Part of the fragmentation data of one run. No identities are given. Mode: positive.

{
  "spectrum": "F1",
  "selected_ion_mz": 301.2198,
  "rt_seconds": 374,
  "peakList": [[95.0913,138],[117.0715,165],[122.1043,128],[133.1060,527],[139.1160,250],[141.0782,131],[143.0955,165],[147.1228,178],[158.1072,276],[169.1049,161],[171.1196,273],[173.1367,196],[179.0998,150],[185.1298,300],[186.1324,135],[187.1054,149],[197.1303,142],[199.1513,608],[201.1605,147],[212.1579,342],[213.1624,168],[215.1819,223],[227.1738,210],[240.1953,282],[254.1468,127],[255.2090,999],[256.2173,204],[283.2122,266]]
}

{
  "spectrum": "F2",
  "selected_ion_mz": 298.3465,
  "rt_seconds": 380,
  "peakList": [[107.0844,93],[119.0712,67],[158.1909,180],[159.1290,62],[171.9141,66],[181.0872,56],[184.2009,131],[186.2255,283],[187.2170,54],[193.1541,69],[199.1480,75],[211.1530,39],[214.1353,57],[224.1631,59],[271.1665,41],[282.0927,82],[298.3494,999]]
}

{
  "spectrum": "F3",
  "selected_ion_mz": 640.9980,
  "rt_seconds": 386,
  "peakList": [[107.9726,721],[125.0821,611],[125.1335,563],[137.1059,602],[149.1017,611],[159.1110,539],[173.1416,745],[188.1436,602],[189.8908,611],[245.1837,690],[247.1732,611],[266.1514,579],[271.1255,650],[303.1801,539],[315.2312,539],[317.1963,769],[328.6823,729],[329.1850,595],[330.0030,721],[339.2860,531],[355.1748,587],[542.2384,579],[597.0677,547],[602.0306,999],[602.2352,650],[603.0111,698],[638.4664,611],[639.4766,555]]
}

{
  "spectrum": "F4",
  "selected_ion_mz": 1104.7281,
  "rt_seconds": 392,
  "peakList": [[142.9430,141],[265.2388,123],[269.1264,149],[282.2766,149],[283.2374,124],[300.2878,111],[308.2641,154],[326.2505,179],[327.2838,123],[341.2151,115],[365.3450,115],[462.3286,139],[591.4561,116],[631.2928,115],[639.0519,116],[646.6294,161],[652.1016,146],[664.6319,113],[680.6381,159],[682.6017,158],[682.6487,999],[683.6166,314],[683.6848,126],[684.6213,120],[785.2510,118],[942.6470,178],[994.0931,116],[1080.9136,115]]
}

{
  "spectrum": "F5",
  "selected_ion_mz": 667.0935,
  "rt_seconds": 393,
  "peakList": [[105.0285,52],[125.0943,29],[133.0851,31],[184.0234,33],[184.0759,466],[227.1917,33],[231.1200,32],[238.2083,28],[241.1060,32],[249.2040,32],[269.1045,31],[273.0430,31],[284.1380,38],[293.1522,28],[333.1049,41],[337.1209,29],[405.2618,40],[425.6856,29],[436.2873,28],[459.3118,30],[478.0005,34],[478.5006,39],[539.9653,30],[540.0174,36],[622.0267,999],[622.2259,29],[623.0254,119],[624.0151,40]]
}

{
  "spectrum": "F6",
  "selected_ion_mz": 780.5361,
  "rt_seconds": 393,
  "peakList": [[165.0884,110],[184.0738,999],[185.0807,103],[204.0367,68],[207.1234,84],[337.1756,56],[360.1190,68],[369.1623,62],[373.9706,67],[394.1166,58],[446.1874,60],[452.6856,84],[453.2535,56],[467.3241,64],[481.2847,62],[483.6729,68],[505.7500,78],[517.1227,81],[528.2078,64],[552.8510,66],[561.3884,61],[576.5973,74],[577.3554,83],[601.4426,55],[643.9149,85],[653.9894,61],[659.2920,62],[713.6260,61]]
}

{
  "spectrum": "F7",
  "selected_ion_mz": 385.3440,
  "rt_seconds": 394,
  "peakList": [[95.0788,161],[97.0699,169],[97.0973,526],[107.0906,238],[109.0960,381],[111.0847,248],[121.1046,167],[135.1211,165],[136.1094,151],[136.9373,201],[175.0128,292],[182.1348,157],[214.1725,161],[218.1319,171],[259.7592,161],[268.3062,999],[269.2653,173],[269.2946,151],[271.2971,159],[273.0805,169],[286.1379,175],[291.0475,179],[292.3045,203],[293.2985,151],[310.2906,334],[310.3264,578],[311.3026,312],[324.3268,266]]
}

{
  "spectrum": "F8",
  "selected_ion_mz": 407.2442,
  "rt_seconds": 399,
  "peakList": [[113.0663,190],[131.0930,132],[134.1029,157],[135.0425,142],[149.0619,177],[151.9831,142],[157.0960,124],[167.0861,163],[167.1349,142],[175.1397,120],[177.1003,140],[184.1414,78],[191.1710,217],[195.1127,240],[201.1313,200],[210.8720,80],[235.1015,704],[245.0430,89],[275.0804,101],[288.1219,163],[293.1091,72],[295.1263,421],[347.2214,293],[348.2150,91],[363.2462,130],[383.1973,81],[393.2003,165],[407.2468,999]]
}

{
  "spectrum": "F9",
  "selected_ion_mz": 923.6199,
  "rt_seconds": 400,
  "peakList": [[178.1021,104],[183.1210,77],[184.0557,88],[263.2836,123],[323.1945,999],[324.1958,94],[335.0652,107],[341.1599,108],[341.2061,564],[342.1927,73],[342.2568,85],[347.1690,88],[348.9980,73],[412.2444,84],[419.2024,78],[448.1611,91],[453.7155,120],[490.2761,79],[577.2962,90],[580.3171,105],[666.6387,133],[687.4209,76],[735.2448,77],[744.9895,75],[790.9636,98],[920.5394,78],[921.9080,107],[921.9893,132]]
}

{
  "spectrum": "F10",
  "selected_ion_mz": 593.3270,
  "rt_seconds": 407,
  "peakList": [[123.0632,38],[123.1206,75],[175.1099,60],[196.0369,49],[220.1330,43],[227.1397,54],[236.9769,50],[279.1075,42],[288.0806,35],[293.2018,72],[302.0830,55],[311.1042,45],[313.1806,32],[327.1992,33],[362.2408,43],[367.1362,38],[425.1986,42],[472.4962,47],[479.2653,42],[496.1789,52],[528.3350,37],[532.2553,39],[547.3039,33],[585.4008,33],[591.3109,32],[591.3882,35],[591.5602,43],[593.3306,999]]
}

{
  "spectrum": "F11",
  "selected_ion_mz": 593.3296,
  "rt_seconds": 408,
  "peakList": [[153.0816,98],[161.0963,71],[175.1043,57],[179.1015,129],[182.0676,133],[184.0693,62],[188.1613,77],[191.1064,90],[220.8895,66],[251.1355,88],[279.1873,59],[302.2528,72],[321.0703,47],[326.2284,64],[343.0382,75],[353.0775,52],[399.2264,87],[410.1421,60],[423.3366,83],[467.3733,80],[469.3275,103],[510.1008,53],[521.3240,62],[529.3176,75],[545.3033,95],[553.4393,72],[583.3716,98],[593.3264,999]]
}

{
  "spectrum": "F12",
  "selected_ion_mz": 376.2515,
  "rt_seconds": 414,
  "peakList": [[114.9749,299],[119.0937,353],[121.1023,231],[136.1328,324],[137.0931,202],[143.0114,358],[155.1153,219],[164.1065,543],[182.1087,589],[182.1248,783],[187.1290,165],[188.0722,185],[202.1437,159],[204.0558,102],[204.1058,458],[209.1087,296],[264.1180,999],[265.1138,196],[266.1147,202],[269.1187,176],[280.9162,154],[295.1865,176],[303.0970,231],[307.1911,193],[316.2343,754],[317.2300,139],[356.2181,131],[358.3216,165]]
}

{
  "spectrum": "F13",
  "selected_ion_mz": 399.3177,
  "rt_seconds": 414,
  "peakList": [[115.9628,999],[119.9632,640],[121.1048,549],[123.1111,777],[128.9598,412],[133.1076,607],[154.0382,601],[186.9606,601],[235.0701,627],[245.1513,444],[257.2297,372],[258.9568,575],[267.1560,575],[270.0050,738],[311.2788,392],[379.3052,261],[394.9386,346],[394.9623,287]]
}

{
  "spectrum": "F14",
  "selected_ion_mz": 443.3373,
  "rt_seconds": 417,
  "peakList": [[109.0516,908],[109.1174,999],[119.0931,802],[121.0680,612],[131.0804,479],[133.0830,549],[147.1171,493],[149.0954,626],[157.0905,570],[161.1061,633],[163.1446,556],[175.0072,521],[178.0775,514],[191.1342,471],[213.1099,493],[217.1895,485],[221.2180,485],[225.1229,542],[231.1762,514],[263.1379,619],[265.1571,479],[288.8925,471],[315.2144,479],[327.1566,704],[336.3679,873],[363.1993,711],[409.3730,640],[411.3465,598]]
}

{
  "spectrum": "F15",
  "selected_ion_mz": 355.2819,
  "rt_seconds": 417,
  "peakList": [[97.0424,49],[109.0997,234],[111.1222,211],[131.0897,102],[137.1318,140],[141.1107,94],[151.1592,122],[163.1177,103],[164.1122,199],[165.0879,87],[167.0593,157],[175.1444,92],[187.1516,81],[233.2007,100],[243.2020,98],[297.2767,65],[328.9402,114],[338.2721,78],[355.2779,999]]
}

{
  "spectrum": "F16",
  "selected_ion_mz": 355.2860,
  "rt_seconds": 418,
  "peakList": [[95.0893,537],[97.0479,606],[105.0662,283],[109.1006,566],[111.0716,492],[113.0743,343],[125.0566,542],[129.0677,587],[133.1036,999],[147.0872,323],[147.1137,452],[149.0657,472],[175.1465,338],[178.1633,303],[190.1551,323],[197.1624,298],[215.1807,383],[217.1547,244],[228.9723,363],[246.2337,338],[255.1338,418],[265.1366,184],[269.1236,353],[273.2297,428],[275.1823,288],[297.0959,333],[313.3031,666],[338.2989,278]]
}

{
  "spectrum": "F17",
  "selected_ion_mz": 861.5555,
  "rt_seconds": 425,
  "peakList": [[115.0442,129],[161.1128,112],[173.1215,122],[202.1461,150],[223.1731,115],[263.2573,125],[282.9698,122],[283.0133,224],[283.9991,123],[290.0840,120],[299.1651,125],[318.0325,115],[338.2681,110],[343.0682,143],[354.1127,140],[357.1602,119],[375.1461,109],[383.1355,130],[407.2963,118],[507.2615,999],[508.2786,317],[515.2443,118],[576.4870,115],[595.3484,122],[599.5171,113],[647.4167,129],[783.0297,116],[859.5044,146]]
}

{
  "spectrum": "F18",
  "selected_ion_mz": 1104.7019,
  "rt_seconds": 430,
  "peakList": [[105.0818,92],[123.1013,73],[178.1624,58],[184.0501,80],[184.0692,103],[198.9561,64],[212.0263,69],[213.1261,59],[317.2258,94],[442.3831,68],[445.0804,88],[510.1877,59],[520.1906,59],[523.4807,65],[538.5123,67],[564.5191,60],[585.0310,61],[602.3187,63],[623.4927,80],[650.4947,81],[664.6537,73],[682.5944,198],[682.6501,999],[683.5619,62],[683.6282,340],[683.6635,374],[701.6452,77],[1102.8340,81]]
}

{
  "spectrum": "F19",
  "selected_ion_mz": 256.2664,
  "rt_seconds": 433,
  "peakList": [[102.1007,166],[116.1134,162],[145.0733,118],[149.1384,103],[150.1483,50],[160.0668,99],[197.1072,114],[214.1112,94],[256.2689,999]]
}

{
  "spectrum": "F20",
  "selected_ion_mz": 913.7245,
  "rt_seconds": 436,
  "peakList": [[149.1351,43],[163.1490,120],[177.1621,44],[187.1474,40],[189.1659,125],[191.1811,990],[192.1863,140],[203.1821,356],[204.1835,93],[205.1961,197],[207.1741,93],[217.1967,60],[221.1935,87],[231.2129,65],[235.1716,86],[247.1707,59],[249.1871,361],[250.1907,64],[261.1858,39],[275.2031,50],[393.3539,79],[411.3653,999],[412.3684,293],[413.3685,65],[439.3606,715],[440.3636,261],[441.3638,49],[457.3791,62]]
}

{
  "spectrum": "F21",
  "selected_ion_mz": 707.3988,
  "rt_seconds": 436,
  "peakList": [[141.0583,15],[158.0841,12],[184.0738,10],[191.1206,11],[236.1002,12],[249.0675,10],[249.1068,11],[249.1378,9],[253.2216,17],[271.1689,13],[289.2066,10],[311.2843,11],[331.1523,10],[340.9986,13],[347.9795,10],[356.1865,12],[428.1055,9],[439.3328,15],[505.2430,16],[523.4714,12],[559.2478,14],[602.0272,9],[622.0179,10],[631.4242,12],[631.9956,15],[669.3283,12],[705.4095,9],[707.3954,999]]
}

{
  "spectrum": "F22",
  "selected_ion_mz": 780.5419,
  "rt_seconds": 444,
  "peakList": [[95.0825,30],[107.0825,37],[124.9948,50],[146.9833,201],[147.0485,37],[149.1296,42],[164.1125,35],[184.0734,999],[185.0798,52],[187.1473,38],[208.0051,26],[310.2440,26],[314.2650,36],[355.2573,26],[369.2801,28],[481.5439,30],[495.2923,27],[497.2606,28],[521.4062,30],[575.5243,28],[594.7726,42],[597.4841,44],[630.4073,56],[721.4725,65],[722.4679,30],[776.4745,32],[778.4914,32],[780.5515,105]]
}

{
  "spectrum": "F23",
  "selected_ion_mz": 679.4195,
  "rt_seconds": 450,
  "peakList": [[114.1086,26],[143.0879,26],[147.1206,27],[157.1022,39],[163.1120,39],[184.0758,208],[195.1416,30],[203.1642,35],[221.1065,26],[229.0693,26],[244.1050,27],[251.2229,22],[267.1075,34],[269.1286,23],[345.1665,24],[397.3610,23],[437.5016,25],[469.4028,27],[523.3062,28],[528.2901,26],[529.3464,25],[537.3494,21],[537.4318,28],[618.4851,25],[636.3597,22],[671.8246,27],[676.4767,29],[679.4175,999]]
}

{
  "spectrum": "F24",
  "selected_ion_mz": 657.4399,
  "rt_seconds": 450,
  "peakList": [[149.0632,82],[161.0829,56],[163.1135,243],[165.1037,40],[172.1792,39],[201.1005,34],[219.1039,33],[219.1758,157],[267.0738,39],[267.1230,818],[268.1256,116],[275.1478,39],[323.1827,999],[324.1867,140],[336.2235,33],[351.8586,34],[379.2140,36],[415.1674,196],[416.1785,111],[433.1895,93],[434.1822,52],[471.2320,140],[489.2307,43],[509.8732,33],[527.3036,119],[528.3237,41],[649.4349,34],[655.2609,43]]
}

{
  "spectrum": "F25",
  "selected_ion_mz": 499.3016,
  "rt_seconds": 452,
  "peakList": [[95.0834,69],[123.1207,57],[147.1168,45],[161.1350,60],[165.0919,131],[166.0939,82],[172.1224,53],[175.1554,52],[181.1289,202],[182.1255,51],[187.1056,46],[187.1529,59],[189.1654,63],[207.1325,60],[215.1043,46],[226.1576,71],[236.1131,66],[240.0634,62],[241.2722,56],[251.1528,44],[253.1834,49],[287.2760,45],[302.2950,66],[310.3091,104],[412.2653,65],[496.3295,57],[497.4058,58],[499.3054,999]]
}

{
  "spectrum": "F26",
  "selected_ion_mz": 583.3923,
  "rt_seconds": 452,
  "peakList": [[101.0685,60],[145.0462,63],[149.1338,86],[155.1406,72],[175.0776,67],[184.0687,66],[204.1063,102],[207.1777,64],[230.1279,69],[268.1465,63],[278.1345,62],[278.1794,56],[278.9422,56],[279.2443,57],[283.1698,79],[313.3604,87],[324.2367,86],[422.3768,82],[447.2986,64],[479.1648,60],[505.3480,99],[526.4017,58],[558.0219,282],[559.0065,88],[563.4726,62],[568.3201,60],[581.3213,66],[583.3929,999]]
}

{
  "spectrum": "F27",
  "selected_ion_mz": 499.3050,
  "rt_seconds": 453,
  "peakList": [[135.1203,158],[165.0909,153],[166.0923,96],[166.1020,143],[181.1255,103],[182.1237,152],[191.1730,104],[203.9913,66],[208.1469,131],[222.1931,86],[228.1718,148],[236.1165,143],[236.1405,79],[254.1433,103],[255.2065,143],[269.2201,153],[275.2073,96],[283.2594,98],[285.1840,185],[301.1445,175],[308.7951,88],[323.1879,81],[345.2569,115],[367.3009,140],[410.3514,179],[437.3211,72],[437.3468,81],[499.3052,999]]
}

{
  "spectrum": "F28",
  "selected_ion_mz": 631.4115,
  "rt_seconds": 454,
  "peakList": [[115.0369,35],[125.0604,40],[135.1173,70],[151.0811,36],[153.1204,44],[157.0994,41],[161.9734,47],[173.1339,52],[179.1434,39],[188.0933,45],[206.0722,44],[221.9802,47],[253.1548,35],[254.1843,42],[285.2777,36],[291.1224,45],[295.0848,47],[357.2718,57],[367.1872,51],[415.2848,41],[451.3651,44],[465.3726,38],[469.3746,71],[490.2176,42],[503.3520,37],[595.3459,50],[629.3881,50],[631.4085,999]]
}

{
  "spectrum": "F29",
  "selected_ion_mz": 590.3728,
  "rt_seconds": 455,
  "peakList": [[111.0822,115],[133.1002,114],[137.1351,187],[161.1268,156],[174.1432,153],[176.1409,109],[223.0950,145],[232.1029,111],[234.1499,408],[234.9773,128],[241.1516,136],[242.1218,111],[254.1380,106],[262.1507,327],[264.1102,117],[267.1772,161],[273.1647,125],[433.2274,126],[470.3018,114],[474.2908,141],[488.2471,131],[518.2370,128],[530.3458,436],[531.3480,191],[559.2585,128],[575.4492,142],[587.3098,112],[590.3647,999]]
}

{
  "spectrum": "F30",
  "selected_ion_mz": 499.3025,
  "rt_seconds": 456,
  "peakList": [[125.0921,78],[149.1387,139],[162.1258,68],[163.1147,134],[170.0823,84],[172.1172,82],[181.1346,112],[188.1555,51],[189.0958,65],[190.1217,68],[203.1870,82],[206.1145,91],[209.1091,56],[216.0787,78],[233.0416,62],[234.1132,128],[236.1019,58],[236.1316,55],[237.1358,74],[272.1255,88],[362.3163,57],[363.3619,49],[418.2187,68],[422.3598,90],[442.2442,59],[496.8393,55],[497.3561,84],[499.2982,999]]
}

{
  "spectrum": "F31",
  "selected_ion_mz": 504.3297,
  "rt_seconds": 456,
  "peakList": [[109.1065,171],[153.9890,197],[163.1081,230],[189.1691,177],[190.1176,155],[198.0774,208],[208.1388,359],[216.1054,212],[217.1000,147],[228.1991,177],[236.1372,355],[237.1378,212],[254.1419,331],[255.1544,160],[295.0488,151],[332.1877,291],[332.2161,191],[333.1811,190],[390.1907,432],[390.2262,180],[392.1960,223],[444.2778,195],[444.3260,309],[445.3112,175],[445.3492,167],[501.3478,169],[502.3021,171],[504.3367,999]]
}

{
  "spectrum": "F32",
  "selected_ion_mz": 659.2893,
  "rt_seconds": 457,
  "peakList": [[131.0909,110],[170.1085,106],[187.1189,90],[235.1698,89],[254.0423,90],[267.1233,157],[283.1143,97],[284.0504,86],[303.1026,110],[317.2212,110],[323.1021,97],[333.2002,102],[356.3616,163],[403.2703,89],[415.1905,288],[425.3600,107],[466.3853,78],[474.2443,79],[477.2639,95],[522.4457,86],[528.4111,92],[539.2127,97],[621.4193,106],[625.4762,93],[641.1915,113],[656.4769,139],[657.4263,331],[659.2832,999]]
}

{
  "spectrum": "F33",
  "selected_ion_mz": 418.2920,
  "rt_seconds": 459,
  "peakList": [[131.0947,71],[145.1020,67],[152.0990,103],[171.1432,95],[176.0620,110],[184.0706,37],[206.0833,74],[215.9559,50],[232.2148,127],[234.1213,89],[268.1420,58],[304.1533,100],[306.1601,158],[307.1613,68],[335.1743,84],[347.2166,61],[363.3056,77],[418.2877,999]]
}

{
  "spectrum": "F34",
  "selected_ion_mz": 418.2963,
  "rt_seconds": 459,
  "peakList": [[117.0715,618],[189.9724,552],[215.1440,476],[241.0364,999],[241.2123,685],[272.1518,894],[285.9999,495],[287.2608,809],[306.1654,618],[307.1787,647],[308.1719,761],[355.3455,885],[372.2492,418],[397.3724,504],[416.2754,418]]
}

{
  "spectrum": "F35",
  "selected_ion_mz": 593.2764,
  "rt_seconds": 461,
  "peakList": [[95.0848,66],[99.0772,100],[109.0994,47],[127.0673,49],[157.1174,62],[176.0749,52],[184.0618,48],[189.1694,50],[218.1548,82],[219.1031,53],[219.1369,61],[227.1800,52],[262.1479,64],[280.1495,55],[298.1690,52],[322.1247,54],[413.3556,49],[418.2238,86],[460.2224,132],[469.1899,65],[491.2128,47],[533.2436,201],[533.2870,102],[534.2190,67],[590.3356,103],[591.3486,89],[591.3820,90],[593.2758,999]]
}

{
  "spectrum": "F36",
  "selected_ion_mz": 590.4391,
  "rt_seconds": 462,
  "peakList": [[97.0566,421],[157.1271,534],[171.1192,364],[175.1316,999],[181.0789,377],[199.1082,294],[199.1388,294],[212.1034,302],[232.9389,285],[251.1370,385],[262.1779,329],[280.1485,522],[309.2188,355],[316.1131,359],[358.2195,285],[375.1145,364],[385.6841,390],[423.2624,465],[487.3561,311],[489.3838,285],[530.3087,294],[530.3287,368],[533.2004,394],[533.2807,631],[587.4551,289],[588.3142,372],[588.3532,324],[588.4037,495]]
}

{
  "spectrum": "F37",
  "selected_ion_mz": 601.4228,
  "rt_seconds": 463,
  "peakList": [[119.1007,382],[119.9491,321],[123.1132,369],[175.1078,378],[240.0926,434],[250.1486,469],[257.1133,326],[290.1701,352],[307.2185,404],[318.1914,456],[319.2096,426],[371.2189,343],[388.2368,330],[389.2420,999],[390.2534,678],[410.7550,569],[425.2696,352],[427.3794,356],[447.2727,890],[503.2861,365],[503.3110,348],[505.3264,660],[505.3714,591],[506.3223,413],[543.3787,430],[563.3300,334],[563.4052,434],[599.4398,404]]
}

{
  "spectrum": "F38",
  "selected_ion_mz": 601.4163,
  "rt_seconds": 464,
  "peakList": [[125.0995,316],[159.1219,282],[173.1371,326],[185.1351,292],[186.1191,320],[223.1528,350],[233.1669,301],[238.1158,316],[275.1774,254],[294.1493,298],[297.1659,298],[301.2028,258],[329.2035,282],[387.2361,416],[389.2560,506],[390.2649,276],[397.2159,335],[447.2463,323],[447.2831,565],[448.2910,329],[451.3262,258],[505.3416,462],[506.3564,369],[521.3969,999],[543.3797,732],[558.0200,261],[598.6296,307],[599.4258,450]]
}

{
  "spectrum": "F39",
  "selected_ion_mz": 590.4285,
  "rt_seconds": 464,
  "peakList": [[99.0850,68],[109.0881,82],[117.0880,185],[175.1310,53],[201.1177,53],[216.1401,53],[217.1383,68],[229.2125,81],[278.1427,53],[281.1354,87],[291.1625,62],[319.2281,66],[320.1569,66],[331.2129,185],[367.2710,64],[381.2801,62],[385.1525,61],[418.2257,66],[445.2000,61],[449.2762,78],[461.2726,65],[528.3179,100],[530.3517,72],[533.2559,999],[533.5155,57],[534.1951,60],[534.2708,162],[587.4194,128]]
}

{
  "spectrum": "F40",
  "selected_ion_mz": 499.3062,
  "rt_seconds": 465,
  "peakList": [[168.0002,29],[181.0938,44],[184.0885,28],[189.0977,48],[196.1138,30],[207.1392,60],[215.1580,39],[221.1921,39],[226.1110,26],[283.1186,47],[332.2995,37],[334.8574,32],[335.2228,172],[336.2198,33],[387.2365,39],[442.2995,27],[446.4842,26],[455.3502,36],[460.2714,30],[479.3455,27],[496.3923,68],[497.3621,34],[499.3131,999]]
}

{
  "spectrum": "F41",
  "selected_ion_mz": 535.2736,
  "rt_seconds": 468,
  "peakList": [[105.0730,55],[131.0826,83],[138.1393,72],[214.1133,90],[251.0510,79],[262.1520,63],[264.1270,95],[296.3040,57],[299.1649,74],[328.1886,61],[397.2841,82],[414.3374,74],[418.2859,73],[419.2729,59],[433.2089,130],[434.2408,105],[435.2526,228],[437.2389,56],[449.2550,101],[507.2763,226],[507.3062,172],[508.1659,73],[508.2961,86],[509.1822,78],[509.3743,88],[522.0790,56],[533.2755,69],[535.2774,999]]
}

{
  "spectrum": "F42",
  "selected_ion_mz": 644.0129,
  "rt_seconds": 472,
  "peakList": [[119.0824,103],[126.0727,69],[159.1199,101],[163.0987,88],[175.1481,95],[215.1441,67],[241.0949,82],[246.1548,78],[260.1764,65],[261.0974,77],[286.1984,86],[295.2320,85],[304.3100,72],[308.1398,63],[311.2069,83],[338.2047,102],[412.2320,63],[415.2196,83],[425.1592,82],[545.3432,71],[584.3525,85],[627.5601,65],[628.4608,74],[641.4362,999],[641.9342,860],[642.3693,168],[642.4269,367],[642.4626,272]]
}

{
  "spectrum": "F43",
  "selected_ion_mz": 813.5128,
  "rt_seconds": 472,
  "peakList": [[133.0987,94],[138.1392,108],[171.1546,104],[184.0748,999],[188.1123,82],[213.1746,83],[222.0778,83],[238.1180,79],[249.1118,89],[261.2322,74],[305.2449,75],[319.2639,96],[325.1903,110],[337.1008,85],[373.2301,102],[382.1784,76],[403.2327,77],[406.1796,77],[441.2140,77],[496.3166,102],[520.3154,82],[535.2878,287],[536.2864,78],[575.5013,113],[576.4991,89],[597.4827,96],[630.4522,82],[811.5051,187]]
}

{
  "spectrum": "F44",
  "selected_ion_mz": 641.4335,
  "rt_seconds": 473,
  "peakList": [[153.0737,121],[159.1162,94],[171.0568,80],[184.0730,164],[187.1527,108],[198.1200,84],[232.1242,128],[243.1658,88],[247.1123,81],[274.1899,126],[277.1649,133],[288.1323,81],[300.2413,109],[304.2025,82],[326.2133,82],[363.2745,117],[389.2448,82],[408.2756,124],[423.3454,91],[496.3723,90],[509.2629,125],[559.4417,81],[592.4323,80],[603.5094,83],[607.2856,83],[638.4015,106],[639.4515,115],[641.4334,999]]
}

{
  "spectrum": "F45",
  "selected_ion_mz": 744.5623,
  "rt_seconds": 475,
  "peakList": [[109.1034,560],[110.0998,253],[119.0869,255],[162.1328,225],[184.0732,314],[245.2244,251],[247.2337,208],[263.2437,264],[272.2576,805],[274.2491,247],[275.2356,575],[280.2597,239],[292.2619,621],[293.2625,396],[298.6790,222],[310.2630,205],[546.4603,283],[547.4852,196],[564.4796,289],[601.4549,209],[601.5195,807],[602.4886,304],[602.5191,253],[603.4760,281],[603.5262,999],[604.5173,491],[604.5603,282],[741.4713,223]]
}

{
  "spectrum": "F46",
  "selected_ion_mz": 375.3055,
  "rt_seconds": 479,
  "peakList": [[157.1039,174],[165.1670,116],[171.0886,93],[183.1195,146],[193.1025,180],[194.0993,110],[195.1212,311],[196.1247,117],[197.1338,417],[203.8615,89],[209.1366,330],[211.1463,180],[221.1325,183],[222.1364,159],[223.1471,354],[224.1513,127],[234.1385,92],[235.1472,560],[236.1583,122],[237.1543,88],[247.1501,92],[249.1665,879],[250.1690,687],[251.1813,288],[252.1832,192],[289.1877,99],[314.1815,94],[375.3095,999]]
}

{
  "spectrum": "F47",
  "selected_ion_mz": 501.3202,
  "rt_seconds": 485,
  "peakList": [[112.1220,50],[120.0058,50],[135.1149,68],[175.1053,71],[185.1208,50],[193.1106,43],[253.2005,33],[292.7707,46],[300.2013,66],[328.1850,56],[347.1500,50],[368.2966,35],[403.3502,48],[409.3119,30],[417.2943,30],[420.3392,38],[421.3476,87],[422.3568,30],[431.3114,35],[437.3512,38],[438.2791,20],[438.3535,220],[439.3547,102],[440.8908,22],[456.5285,54],[457.2573,50],[501.3226,999]]
}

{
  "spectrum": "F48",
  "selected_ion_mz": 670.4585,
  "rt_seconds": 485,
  "peakList": [[95.0860,53],[131.0899,89],[149.1398,48],[173.0793,120],[175.1358,83],[185.1308,44],[196.1000,45],[222.1264,44],[223.1271,48],[249.1078,46],[269.1455,70],[347.1465,47],[378.1818,44],[383.2473,56],[384.2531,45],[393.2966,53],[457.3574,74],[505.3094,92],[507.4082,51],[529.3445,72],[575.5059,130],[608.2980,46],[622.0341,74],[623.0258,68],[650.5978,43],[667.4166,76],[668.4770,64],[670.4518,999]]
}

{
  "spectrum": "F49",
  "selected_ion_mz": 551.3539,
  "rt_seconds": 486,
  "peakList": [[105.0685,68],[147.1083,60],[169.0366,64],[169.0692,105],[185.0858,394],[191.1808,66],[228.1725,66],[259.9738,62],[299.2518,63],[309.1034,66],[311.2945,58],[317.2100,66],[317.2798,121],[327.2274,65],[335.2789,70],[431.2598,63],[431.3022,234],[432.2908,65],[433.3361,62],[439.2298,203],[440.2536,118],[491.3358,455],[492.3398,249],[493.2748,90],[523.3850,68],[549.3196,88],[549.5068,87],[551.3469,999]]
}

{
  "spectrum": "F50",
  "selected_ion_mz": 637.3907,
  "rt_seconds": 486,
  "peakList": [[101.0677,98],[107.0879,139],[146.0630,99],[159.1128,99],[175.0714,101],[193.0873,233],[195.1041,131],[209.1219,95],[211.0665,118],[211.0972,999],[212.0991,225],[227.0594,146],[227.0890,102],[248.1747,99],[269.2272,111],[271.1181,118],[273.2280,97],[290.1701,115],[292.2958,102],[308.1966,101],[406.2711,107],[423.3654,99],[518.2511,97],[521.3510,99],[576.4102,144],[604.4890,99],[635.3835,170],[635.5335,102]]
}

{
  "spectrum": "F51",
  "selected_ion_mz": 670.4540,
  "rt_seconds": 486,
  "peakList": [[95.0894,81],[198.0056,59],[248.1016,53],[263.2386,74],[273.2653,56],[283.1334,75],[287.1668,70],[311.1519,85],[317.2073,53],[317.2529,51],[413.3544,53],[438.3373,50],[443.3966,49],[447.2990,50],[465.3015,58],[503.3241,55],[563.3788,78],[567.3240,67],[575.4951,264],[576.5104,96],[581.3745,58],[622.0167,133],[623.0397,65],[624.0279,51],[650.4114,54],[654.5471,55],[668.4649,64],[670.4556,999]]
}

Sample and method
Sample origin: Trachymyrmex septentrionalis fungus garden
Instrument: maXis
Extract: DCM:MeOH 2:1
Method: C18 UHPLC, maXis Q-TOF ESI
Material: fungus garden
Title: 20180213 NSF FGA metadata MassIVE
Repository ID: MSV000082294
